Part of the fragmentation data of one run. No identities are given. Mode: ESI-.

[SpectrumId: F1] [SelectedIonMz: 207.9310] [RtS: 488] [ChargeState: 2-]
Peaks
<54.1580, 34>
<58.2071, 38>
<61.9871, 90>
<75.4722, 41>
<82.5883, 46>
<87.9242, 894>
<88.9316, 53>
<91.0348, 40>
<93.6592, 40>
<103.9191, 1000>
<104.9271, 99>
<105.9350, 115>
<106.9428, 56>
<118.9428, 66>
<123.9455, 113>
<163.9859, 60>
<167.5412, 38>
<179.9357, 287>
<180.0225, 38>
<182.2808, 41>
<224.2430, 40>

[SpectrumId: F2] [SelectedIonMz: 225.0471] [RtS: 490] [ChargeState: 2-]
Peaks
<106.0287, 24>
<107.0367, 34>
<122.0237, 56>
<137.0347, 1000>
<150.0190, 31>
<152.0455, 542>
<153.0631, 21>
<178.0259, 34>
<178.1056, 27>
<182.1009, 433>
<207.0969, 71>

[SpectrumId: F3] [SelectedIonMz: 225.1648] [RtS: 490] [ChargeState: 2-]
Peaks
<106.0287, 23>
<107.0369, 56>
<122.0238, 54>
<137.0348, 1000>
<145.0731, 20>
<150.0193, 21>
<152.0456, 500>
<152.0574, 63>
<153.0633, 25>
<178.0254, 43>
<178.1066, 24>
<182.1010, 392>
<207.0957, 46>

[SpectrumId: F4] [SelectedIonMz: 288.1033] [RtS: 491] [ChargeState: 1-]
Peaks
<61.9872, 1000>

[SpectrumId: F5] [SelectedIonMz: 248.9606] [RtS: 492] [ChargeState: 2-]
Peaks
<73.1783, 30>
<76.6946, 21>
<83.6642, 21>
<92.5149, 21>
<112.9846, 1000>
<132.2370, 25>
<148.3871, 24>
<152.9165, 21>
<159.4480, 22>
<180.9732, 25>
<192.9290, 29>
<228.7924, 24>

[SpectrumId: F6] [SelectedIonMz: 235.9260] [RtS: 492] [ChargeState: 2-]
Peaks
<70.9666, 33>
<74.4533, 33>
<87.9242, 611>
<88.9319, 178>
<90.9476, 76>
<101.9395, 78>
<102.9477, 328>
<103.9192, 1000>
<105.9347, 44>
<106.9425, 138>
<123.9446, 49>
<145.9299, 152>
<146.9377, 498>
<164.9299, 105>
<169.3151, 40>
<190.9275, 129>

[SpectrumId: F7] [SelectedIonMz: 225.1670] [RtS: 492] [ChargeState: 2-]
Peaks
<106.0289, 33>
<107.0364, 59>
<122.0235, 71>
<122.0476, 23>
<137.0347, 1000>
<150.0188, 23>
<152.0455, 501>
<152.0571, 72>
<153.0627, 21>
<159.6209, 24>
<178.0251, 32>
<182.1010, 370>
<207.0963, 63>

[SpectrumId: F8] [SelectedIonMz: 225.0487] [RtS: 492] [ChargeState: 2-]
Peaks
<106.0287, 27>
<107.0365, 39>
<122.0240, 68>
<137.0347, 1000>
<146.0478, 21>
<150.0185, 34>
<152.0455, 542>
<152.0570, 70>
<153.0631, 22>
<164.0580, 22>
<178.0248, 32>
<178.1053, 26>
<182.1008, 468>
<207.0967, 61>

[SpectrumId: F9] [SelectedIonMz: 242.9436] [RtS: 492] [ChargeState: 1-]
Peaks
<118.9654, 40>
<146.9603, 749>
<174.9555, 1000>

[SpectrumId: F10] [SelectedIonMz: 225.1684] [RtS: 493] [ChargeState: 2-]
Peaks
<56.6612, 21>
<106.0287, 37>
<107.0367, 47>
<116.0256, 22>
<122.0235, 43>
<122.0477, 26>
<137.0347, 1000>
<145.0732, 30>
<152.0456, 500>
<178.0258, 39>
<182.1008, 455>
<207.0966, 39>
<243.5245, 26>

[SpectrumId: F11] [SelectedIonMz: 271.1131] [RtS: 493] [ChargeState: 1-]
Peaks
<137.0350, 122>
<138.1321, 99>
<148.0340, 106>
<225.1069, 1000>

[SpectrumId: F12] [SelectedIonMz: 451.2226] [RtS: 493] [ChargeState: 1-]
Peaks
<75.0108, 200>
<138.0835, 221>
<154.8793, 189>
<225.1080, 1000>
<326.1553, 172>

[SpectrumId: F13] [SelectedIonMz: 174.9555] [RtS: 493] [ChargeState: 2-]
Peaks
<118.9652, 205>
<146.9603, 1000>
<174.9556, 95>

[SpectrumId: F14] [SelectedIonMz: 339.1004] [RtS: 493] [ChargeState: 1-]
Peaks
<68.9946, 451>
<112.9846, 1000>
<121.1960, 89>

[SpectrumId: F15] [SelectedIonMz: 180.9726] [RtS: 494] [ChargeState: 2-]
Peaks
<83.0238, 182>
<92.9185, 47>
<92.9927, 325>
<112.9211, 25>
<112.9845, 636>
<136.9082, 31>
<136.9827, 1000>
<180.9730, 259>

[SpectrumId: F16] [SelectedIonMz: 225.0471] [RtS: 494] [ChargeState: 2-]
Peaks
<106.0286, 29>
<107.0368, 30>
<122.0239, 61>
<137.0348, 1000>
<150.0194, 20>
<152.0455, 446>
<152.0572, 66>
<153.0633, 27>
<178.0258, 35>
<182.1007, 368>
<207.0963, 47>

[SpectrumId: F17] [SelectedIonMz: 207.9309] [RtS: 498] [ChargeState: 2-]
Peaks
<50.5832, 28>
<61.9873, 59>
<69.8073, 45>
<73.1613, 34>
<79.8435, 29>
<87.9242, 842>
<88.9319, 62>
<90.9477, 46>
<103.9191, 1000>
<104.9269, 124>
<105.9348, 89>
<106.9428, 79>
<118.9425, 68>
<123.9453, 147>
<145.4954, 34>
<145.9294, 44>
<174.2592, 36>
<179.9356, 234>

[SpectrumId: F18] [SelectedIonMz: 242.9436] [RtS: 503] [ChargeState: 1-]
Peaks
<118.9652, 43>
<146.9603, 616>
<174.9555, 1000>

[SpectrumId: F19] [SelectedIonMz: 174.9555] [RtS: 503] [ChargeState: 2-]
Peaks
<118.9653, 190>
<146.9603, 1000>
<174.9555, 104>

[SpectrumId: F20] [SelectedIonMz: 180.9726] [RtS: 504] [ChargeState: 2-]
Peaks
<83.0240, 287>
<92.9187, 39>
<92.9927, 361>
<112.9212, 44>
<112.9846, 630>
<136.9088, 37>
<136.9827, 1000>
<180.9730, 242>

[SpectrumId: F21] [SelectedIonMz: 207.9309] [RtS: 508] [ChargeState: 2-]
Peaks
<61.9873, 57>
<74.2356, 27>
<75.7090, 28>
<77.7993, 29>
<87.9242, 770>
<88.9317, 41>
<90.0442, 39>
<90.1599, 32>
<94.8076, 33>
<103.9191, 1000>
<104.9267, 91>
<105.9346, 104>
<106.9426, 51>
<118.9425, 35>
<123.9451, 131>
<140.1279, 34>
<142.8845, 34>
<163.9846, 59>
<179.9363, 203>
<191.9497, 30>

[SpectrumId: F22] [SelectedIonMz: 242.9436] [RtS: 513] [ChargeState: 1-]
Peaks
<118.9651, 61>
<146.9603, 694>
<174.9554, 1000>

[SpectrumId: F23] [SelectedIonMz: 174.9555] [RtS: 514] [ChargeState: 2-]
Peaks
<118.9652, 198>
<146.9603, 1000>
<174.9554, 98>

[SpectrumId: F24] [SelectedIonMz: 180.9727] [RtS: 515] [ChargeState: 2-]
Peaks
<83.0240, 328>
<92.9189, 60>
<92.9927, 381>
<112.9212, 45>
<112.9846, 604>
<136.9089, 31>
<136.9827, 1000>
<180.9728, 266>

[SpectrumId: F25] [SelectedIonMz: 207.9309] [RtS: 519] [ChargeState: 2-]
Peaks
<52.0940, 35>
<56.4908, 32>
<64.2124, 37>
<72.7143, 37>
<74.2613, 36>
<75.2155, 33>
<75.3117, 42>
<80.9609, 39>
<87.9243, 812>
<88.9321, 35>
<103.9191, 1000>
<104.9268, 155>
<105.9349, 115>
<106.9424, 76>
<110.2354, 41>
<118.9432, 54>
<123.9452, 143>
<145.9297, 42>
<163.9850, 50>
<179.9362, 198>
<206.2110, 40>

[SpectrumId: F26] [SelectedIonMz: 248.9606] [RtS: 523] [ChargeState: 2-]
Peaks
<65.4106, 32>
<112.9846, 1000>
<136.9092, 31>
<150.8214, 30>
<170.0356, 31>
<180.7011, 27>
<180.9727, 37>
<182.1860, 27>
<209.1934, 28>

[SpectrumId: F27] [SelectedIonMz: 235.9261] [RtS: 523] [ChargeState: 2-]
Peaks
<60.0130, 31>
<87.9242, 529>
<88.9319, 201>
<90.9475, 77>
<101.9396, 67>
<102.9477, 344>
<103.9192, 1000>
<104.9268, 63>
<105.9343, 44>
<106.9425, 103>
<114.4460, 37>
<117.6759, 30>
<120.1205, 34>
<120.3776, 34>
<123.9452, 51>
<136.2622, 35>
<145.9297, 139>
<146.9378, 374>
<164.9299, 76>
<173.1317, 29>
<190.9270, 117>
<194.0957, 34>
<200.6093, 29>
<245.1153, 35>

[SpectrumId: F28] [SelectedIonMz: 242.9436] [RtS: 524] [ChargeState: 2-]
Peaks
<118.9650, 47>
<146.9602, 698>
<174.9553, 1000>

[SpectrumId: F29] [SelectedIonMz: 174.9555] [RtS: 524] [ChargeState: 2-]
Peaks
<118.9653, 204>
<146.9604, 1000>
<174.9554, 100>

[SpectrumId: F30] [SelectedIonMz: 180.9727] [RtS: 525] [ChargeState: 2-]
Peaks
<57.0951, 24>
<83.0239, 256>
<92.9192, 62>
<92.9927, 341>
<112.9213, 35>
<112.9846, 608>
<136.9090, 38>
<136.9827, 1000>
<180.9731, 264>

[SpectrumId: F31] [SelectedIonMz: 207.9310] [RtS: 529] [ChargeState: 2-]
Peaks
<54.1089, 35>
<61.9873, 101>
<85.2365, 41>
<87.9241, 777>
<88.9320, 93>
<98.0850, 40>
<103.9192, 1000>
<104.9271, 113>
<105.9352, 111>
<106.9429, 44>
<118.9429, 45>
<119.1495, 37>
<123.9455, 163>
<156.2554, 40>
<162.9329, 41>
<163.9853, 57>
<167.4961, 40>
<179.9355, 225>

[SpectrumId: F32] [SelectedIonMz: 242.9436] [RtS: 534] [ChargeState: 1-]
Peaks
<118.9650, 49>
<146.9604, 669>
<174.9555, 1000>

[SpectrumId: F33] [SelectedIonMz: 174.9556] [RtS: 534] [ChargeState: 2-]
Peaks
<118.9653, 197>
<146.9603, 1000>
<174.9555, 102>

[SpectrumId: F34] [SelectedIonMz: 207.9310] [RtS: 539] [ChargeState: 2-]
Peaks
<61.9872, 56>
<69.3578, 32>
<70.8462, 36>
<87.9243, 755>
<88.9322, 41>
<103.9192, 1000>
<104.9272, 101>
<105.9346, 69>
<106.9430, 50>
<118.9430, 76>
<123.9456, 169>
<179.9353, 232>

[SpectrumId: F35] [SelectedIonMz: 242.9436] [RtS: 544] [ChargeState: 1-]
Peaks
<118.9654, 52>
<146.9603, 700>
<174.9555, 1000>

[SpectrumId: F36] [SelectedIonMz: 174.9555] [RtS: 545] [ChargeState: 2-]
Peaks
<118.9653, 198>
<146.9603, 1000>
<174.9553, 99>

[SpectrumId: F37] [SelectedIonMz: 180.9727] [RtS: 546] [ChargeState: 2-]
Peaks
<83.0240, 255>
<92.9192, 48>
<92.9927, 340>
<112.9213, 31>
<112.9846, 591>
<136.9089, 25>
<136.9828, 1000>
<180.9730, 241>

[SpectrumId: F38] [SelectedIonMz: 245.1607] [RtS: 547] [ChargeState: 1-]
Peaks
<57.0796, 10>
<107.0366, 13>
<137.0348, 450>
<138.0412, 48>
<153.0517, 47>
<201.1483, 16>
<202.1550, 35>
<227.1489, 11>
<245.1606, 1000>

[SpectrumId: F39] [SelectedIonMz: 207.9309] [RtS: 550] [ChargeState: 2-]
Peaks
<56.5169, 34>
<61.9873, 87>
<69.8091, 35>
<71.1829, 41>
<87.9242, 728>
<88.9321, 47>
<90.9474, 48>
<94.5455, 41>
<100.2098, 38>
<103.9192, 1000>
<104.9268, 127>
<105.9347, 112>
<106.9425, 66>
<118.9429, 80>
<123.9456, 167>
<163.9855, 43>
<179.9355, 241>
<196.3822, 36>

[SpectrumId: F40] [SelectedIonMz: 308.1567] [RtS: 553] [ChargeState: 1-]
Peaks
<61.9872, 1000>

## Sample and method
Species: Homo sapiens
Mass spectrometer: Thermo Q Exactive HF hybrid Orbitrap
This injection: method: reversed phase C18, negative mode, targeted PRM, derivatized SCFA; time: infancy; material: stool; clinical group: no peanut allergy; treatment: control_infant; chromatography: Reversed phase; Acquity BEH C18 (150 x 2mm, 1.7um)
Data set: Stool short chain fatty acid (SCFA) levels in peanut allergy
